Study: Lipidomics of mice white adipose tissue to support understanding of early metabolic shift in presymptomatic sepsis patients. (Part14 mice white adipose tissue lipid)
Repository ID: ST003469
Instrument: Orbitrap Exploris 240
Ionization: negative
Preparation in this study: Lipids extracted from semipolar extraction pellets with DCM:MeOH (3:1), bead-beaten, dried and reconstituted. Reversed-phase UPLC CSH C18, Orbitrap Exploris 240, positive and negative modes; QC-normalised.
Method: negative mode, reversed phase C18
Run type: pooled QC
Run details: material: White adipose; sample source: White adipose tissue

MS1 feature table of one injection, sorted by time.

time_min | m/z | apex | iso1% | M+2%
3.26 | 730.039 | 5.4e5 | - | -
3.26 | 1071.278 | 4.6e5 | - | -
3.26 | 637.129 | 3.2e5 | - | -
3.28 | 461.116 | 2.6e6 | 34 | 25
3.28 | 1125.188 | 2.1e6 | 88 | 71
3.28 | 1124.187 | 1.8e6 | - | -
3.28 | 668.032 | 9.2e5 | 62 | -
3.28 | 513.072 | 6.2e5 | - | -
3.29 | 595.100 | 2.3e6 | 55 | 40
3.29 | 598.130 | 1.3e6 | 55 | 44
3.29 | 607.137 | 1.1e6 | 59 | 51
3.29 | 848.058 | 9.8e5 | 86 | 74
3.29 | 678.062 | 5.2e5 | - | -
3.29 | 1198.205 | 5.2e5 | 98 | -
3.29 | 722.009 | 4.8e5 | - | -
3.30 | 649.130 | 1.2e6 | - | -
3.30 | 315.075 | 4.1e5 | - | -
3.30 | 880.011 | 3.8e5 | - | -
3.30 | 225.008 | 3.4e5 | - | -
3.31 | 744.047 | 2.8e6 | - | -
3.31 | 745.117 | 2.6e6 | 73 | 60
3.31 | 736.016 | 1.9e6 | 47 | -
3.31 | 746.046 | 1.9e6 | 49 | 38
3.31 | 754.076 | 1.1e6 | 72 | -
3.31 | 735.019 | 1.0e6 | - | -
3.31 | 645.131 | 6.2e5 | - | -
3.31 | 240.059 | 4.0e5 | - | -
3.31 | 625.167 | 3.9e5 | - | -
3.31 | 520.104 | 3.2e5 | - | -
3.32 | 655.067 | 1.3e6 | 54 | 49
3.32 | 249.978 | 3.2e5 | - | -
3.32 | 881.084 | 3.0e5 | - | -
3.32 | 241.057 | 2.9e5 | - | -
3.33 | 804.105 | 1.8e6 | 76 | 43
3.33 | 206.973 | 1.7e6 | - | -
3.33 | 935.108 | 1.1e6 | 69 | 55
3.33 | 505.051 | 7.1e5 | 47 | 37
3.33 | 777.072 | 5.2e5 | 65 | 62
3.33 | 669.120 | 4.9e5 | - | -
3.33 | 219.845 | 4.5e5 | - | -
3.33 | 647.129 | 3.9e5 | - | -
3.33 | 210.950 | 3.8e5 | - | -
3.33 | 729.085 | 3.2e5 | - | -
3.33 | 207.837 | 2.9e5 | - | -
3.34 | 803.105 | 2.2e6 | - | -
3.34 | 859.089 | 5.5e5 | 58 | 68
3.34 | 857.093 | 4.8e5 | - | -
3.34 | 235.926 | 4.1e5 | - | -
3.34 | 299.044 | 4.0e5 | - | -
3.34 | 867.120 | 3.9e5 | - | -
3.34 | 884.114 | 3.8e5 | 88 | 79
3.34 | 581.049 | 3.4e5 | 50 | 32
3.34 | 730.083 | 3.3e5 | - | -
3.34 | 966.038 | 3.3e5 | 71 | 73
3.34 | 645.100 | 3.1e5 | - | -
3.35 | 805.992 | 1.9e6 | 64 | 82
3.35 | 707.076 | 1.9e6 | 60 | 82
3.35 | 734.097 | 9.4e5 | 71 | 41
3.35 | 1327.195 | 7.7e5 | 61 | 35
3.35 | 816.020 | 6.9e5 | 70 | 50
3.35 | 833.074 | 6.0e5 | 68 | 48
3.35 | 1326.196 | 5.8e5 | - | -
3.35 | 956.009 | 5.7e5 | 73 | 78
3.35 | 711.071 | 5.3e5 | 40 | -
3.35 | 757.075 | 4.9e5 | 44 | 55
3.35 | 1325.195 | 4.3e5 | - | -
3.35 | 868.122 | 4.2e5 | 70 | 41
3.35 | 947.979 | 3.9e5 | 60 | 57
3.35 | 221.842 | 3.5e5 | - | -
3.35 | 1309.183 | 3.2e5 | 77 | -
3.35 | 1396.117 | 3.1e5 | - | -
3.35 | 939.086 | 3.0e5 | - | -
3.36 | 797.961 | 2.4e6 | 50 | 46
3.36 | 787.069 | 1.9e6 | 68 | 57
3.36 | 795.964 | 1.8e6 | 63 | -
3.36 | 697.109 | 4.6e5 | 57 | -
3.36 | 1397.118 | 4.6e5 | 89 | 65
3.36 | 841.969 | 4.2e5 | 64 | 98
3.36 | 831.941 | 3.4e5 | 58 | 104
3.38 | 1336.156 | 3.3e5 | 101 | -
3.39 | 662.135 | 3.6e5 | 38 | -
3.39 | 256.955 | 3.5e5 | - | -
3.41 | 659.999 | 8.9e5 | - | -
3.42 | 621.111 | 2.1e6 | 41 | 30
3.42 | 640.036 | 1.3e6 | 46 | 55
3.42 | 630.007 | 1.0e6 | 47 | 87
3.42 | 650.065 | 4.7e5 | 37 | -
3.42 | 663.994 | 3.1e5 | - | -
3.42 | 634.002 | 2.8e5 | - | -
3.43 | 734.019 | 1.7e6 | - | -
3.43 | 745.048 | 1.6e6 | - | -
3.44 | 754.075 | 1.3e6 | - | -
3.44 | 645.131 | 6.2e5 | 53 | -
3.44 | 298.047 | 4.6e5 | - | -
3.44 | 374.045 | 3.1e5 | - | -
3.45 | 297.047 | 2.1e6 | - | -
3.45 | 759.054 | 1.2e6 | - | -
3.45 | 701.027 | 8.2e5 | 57 | 75
3.45 | 651.040 | 5.8e5 | - | -
3.45 | 752.021 | 5.6e5 | - | -
